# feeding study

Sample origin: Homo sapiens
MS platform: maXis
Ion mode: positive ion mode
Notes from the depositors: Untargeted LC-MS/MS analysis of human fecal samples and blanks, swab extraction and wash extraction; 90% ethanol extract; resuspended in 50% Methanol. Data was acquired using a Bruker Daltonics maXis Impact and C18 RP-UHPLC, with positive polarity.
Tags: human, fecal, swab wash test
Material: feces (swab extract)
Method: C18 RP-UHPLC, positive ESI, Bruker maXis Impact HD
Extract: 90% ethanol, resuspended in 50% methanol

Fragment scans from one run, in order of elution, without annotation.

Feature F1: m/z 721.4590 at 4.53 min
Mass	RA
87.050	13
89.065	54
111.051	8
113.066	6
131.079	8
133.094	100
134.098	8
137.068	9
155.080	12
175.107	8
177.123	38
199.109	9
221.152	6
239.163	7
243.138	7
287.166	7
331.196	7
375.224	7
419.254	6
718.427	30
718.929	21
719.430	11

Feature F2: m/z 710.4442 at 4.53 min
Mass	RA
87.050	16
89.065	69
133.094	100
155.080	10
177.123	39
217.118	14
243.137	10
261.148	26
287.166	11
305.176	36
349.205	46
393.234	52
437.262	69
438.266	13
481.293	77
482.297	17
525.321	66
526.326	17
569.350	51
570.353	12
613.379	24
657.408	11

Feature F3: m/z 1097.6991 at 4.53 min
Mass	RA
133.095	1
177.122	1
740.447	1
1094.672	1
1094.746	1
1097.698	100

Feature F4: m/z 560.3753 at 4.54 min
Mass	RA
73.034	13
80.060	14
87.050	12
89.066	73
90.069	4
102.074	28
111.080	3
124.088	27
131.078	5
133.094	100
134.098	6
146.103	9
155.109	11
175.107	3
177.123	32
221.152	4

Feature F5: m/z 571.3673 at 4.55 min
Mass	RA
87.050	5
89.066	67
90.069	4
102.074	4
124.088	4
131.078	6
133.094	100
134.098	8
144.086	37
166.100	20
177.123	59
178.126	6
188.114	8
221.152	17
265.181	4
331.194	4
375.222	4
435.248	3
479.276	4
523.306	4
567.336	4
569.350	4

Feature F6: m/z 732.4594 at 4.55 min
Mass	RA
87.050	13
89.065	59
133.094	100
155.079	9
177.123	33
217.118	12
261.147	24
287.166	9
305.176	30
331.196	8
349.206	40
393.234	47
437.263	52
438.268	10
481.293	66
482.296	14
525.321	61
526.324	15
569.351	42
570.354	13
613.380	22
657.410	11

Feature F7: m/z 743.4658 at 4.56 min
Mass	RA
87.050	12
89.066	52
111.051	7
131.078	8
133.094	100
134.098	7
137.068	8
155.080	12
175.107	8
177.123	38
199.109	7
221.152	7
239.163	6
243.138	7
283.192	6
287.167	7
331.196	6
375.225	6
419.254	6
740.442	25
740.944	18
741.445	9

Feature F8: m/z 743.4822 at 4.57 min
Mass	RA
87.050	14
89.066	60
111.052	8
113.067	7
131.079	8
133.094	100
134.098	8
137.068	8
155.080	11
175.108	7
177.123	37
199.109	6
221.153	6
239.165	6
243.138	6
283.193	6
287.168	7
327.223	5
331.197	6
375.226	6
740.444	14
740.946	10

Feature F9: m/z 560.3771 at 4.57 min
Mass	RA
73.034	13
80.060	14
87.050	12
89.066	85
90.069	4
102.074	31
111.080	5
117.098	3
124.089	27
131.079	5
133.094	100
134.098	7
146.103	10
155.109	11
175.107	4
177.123	30
221.152	4

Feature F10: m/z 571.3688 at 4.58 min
Mass	RA
87.050	8
89.066	69
90.069	4
102.074	7
117.098	4
124.089	6
131.079	4
133.094	100
134.098	8
144.086	36
166.101	18
177.123	58
178.126	5
188.114	6
221.152	16
265.181	4
287.165	4
419.253	3
435.247	4
523.307	4
525.320	4
569.353	6

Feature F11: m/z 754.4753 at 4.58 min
Mass	RA
87.050	16
89.066	61
131.079	9
133.094	100
177.123	38
217.118	10
243.138	9
261.148	19
287.167	10
305.177	30
349.206	38
393.234	43
437.264	49
438.268	11
481.294	57
482.298	13
525.323	58
526.326	14
569.352	42
570.356	12
613.380	26
657.410	14

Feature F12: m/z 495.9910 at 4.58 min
Mass	RA
73.033	5
83.055	5
87.050	26
89.066	100
90.070	4
91.053	7
95.055	8
99.051	8
109.072	4
111.051	12
113.067	11
124.088	5
131.078	7
133.094	100
134.097	7
137.068	17
151.106	4
155.080	12
177.124	21
184.085	30
195.135	5
199.108	5

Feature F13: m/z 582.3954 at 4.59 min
Mass	RA
73.034	13
80.061	14
87.051	13
89.066	77
90.070	4
102.075	28
111.081	4
117.099	4
124.089	25
131.079	5
133.095	100
134.099	6
146.104	10
155.110	11
175.109	3
177.125	31
221.154	4

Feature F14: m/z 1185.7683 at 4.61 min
Mass	RA
133.096	2
177.125	1
1181.813	1
1182.820	1
1185.767	100

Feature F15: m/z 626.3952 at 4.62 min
Mass	RA
89.066	1
133.095	2
144.087	1
166.102	1
177.125	1
623.386	6
623.888	3
624.389	2
624.891	1
626.395	100

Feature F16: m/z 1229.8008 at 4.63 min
Mass	RA
133.096	1
177.125	1
1225.850	1
1226.848	1
1229.800	100

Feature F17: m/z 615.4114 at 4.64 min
Mass	RA
87.052	7
89.068	73
102.076	6
117.101	3
124.091	5
131.082	5
133.097	100
134.101	7
144.089	36
155.112	3
166.104	22
175.111	3
177.127	55
178.130	6
188.119	9
199.111	3
221.157	16
265.188	4
287.171	3
331.199	3
611.378	3
613.394	4

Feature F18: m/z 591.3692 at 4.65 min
Mass	RA
343.196	100
344.199	35
345.202	4
466.275	11
467.281	11
468.286	3
591.370	31

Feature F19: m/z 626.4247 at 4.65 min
Mass	RA
73.035	7
80.062	9
87.052	10
89.068	58
90.071	3
102.077	25
111.082	3
117.101	4
124.091	25
131.081	6
133.097	100
134.101	6
146.106	11
155.112	14
175.111	4
177.127	36
178.131	3
221.157	5

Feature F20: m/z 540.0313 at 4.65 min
Mass	RA
73.035	4
87.052	18
89.068	83
90.071	5
91.055	6
95.058	6
99.052	6
102.076	4
111.053	10
113.069	8
131.081	8
133.097	100
134.101	7
137.071	13
155.084	10
157.099	4
175.111	4
177.127	29
195.139	5
199.114	4
221.158	4
239.170	4

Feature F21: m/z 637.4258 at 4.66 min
Mass	RA
87.052	6
89.068	59
102.077	4
124.091	4
131.082	6
133.097	100
134.101	7
144.089	44
155.112	4
166.104	27
175.111	4
177.127	58
178.131	5
188.119	11
210.134	4
221.158	19
265.188	5
287.172	4
331.202	4
375.232	3
567.349	3
613.395	4

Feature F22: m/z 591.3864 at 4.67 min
Mass	RA
343.205	100
344.208	28
345.212	3
466.288	8
467.294	8
591.386	23

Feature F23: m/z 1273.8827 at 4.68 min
Mass	RA
89.070	1
133.101	1
177.132	1
667.444	1
1269.926	1
1270.932	1
1273.882	100

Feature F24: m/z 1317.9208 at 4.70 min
Mass	RA
89.071	1
133.102	2
177.134	1
667.444	1
1313.973	1
1314.967	1
1317.921	100

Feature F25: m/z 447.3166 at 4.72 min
Mass	RA
73.036	44
80.063	21
87.053	16
89.069	100
90.072	5
102.077	35
111.084	5
115.086	3
124.092	25
131.083	5
133.099	98
134.102	6
146.108	6
155.114	4
177.129	27

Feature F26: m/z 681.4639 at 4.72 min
Mass	RA
87.053	7
89.069	56
90.072	3
102.077	5
117.102	4
124.093	5
131.083	5
133.099	100
134.102	7
144.091	40
146.108	3
155.114	5
166.106	27
175.113	4
177.129	58
178.133	6
188.121	12
210.136	5
221.160	18
265.190	4
287.174	3
657.431	4

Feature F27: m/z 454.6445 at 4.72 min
Mass	RA
73.036	22
80.063	13
87.053	13
89.069	95
90.072	4
102.078	26
124.092	25
131.083	6
133.099	100
134.103	6
144.090	14
146.108	11
166.105	5
177.129	48
178.132	5
199.114	4
221.160	10
305.187	6
349.217	13
393.248	15
437.278	17
438.281	4

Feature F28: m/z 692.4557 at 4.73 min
Mass	RA
87.053	1
89.069	4
102.078	1
124.092	1
131.083	1
133.099	9
134.103	1
144.091	2
146.108	1
155.114	1
166.106	2
177.129	5
178.132	1
188.121	1
221.160	1
689.447	6
689.949	4
690.449	2
690.951	1
692.456	100

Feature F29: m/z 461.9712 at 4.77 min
Mass	RA
73.033	39
80.059	26
87.049	15
89.064	100
90.068	5
102.073	37
111.078	6
115.082	4
124.087	25
131.077	4
133.092	99
134.096	6
146.101	6
177.121	24
221.149	4

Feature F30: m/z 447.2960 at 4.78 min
Mass	RA
73.032	42
80.059	21
87.048	12
89.065	100
90.068	7
102.072	32
110.077	3
115.082	4
124.088	25
133.092	88
134.096	9
142.100	3
146.100	6
155.106	7
159.111	4
165.099	6
177.120	24
187.157	3
221.151	4
404.310	4
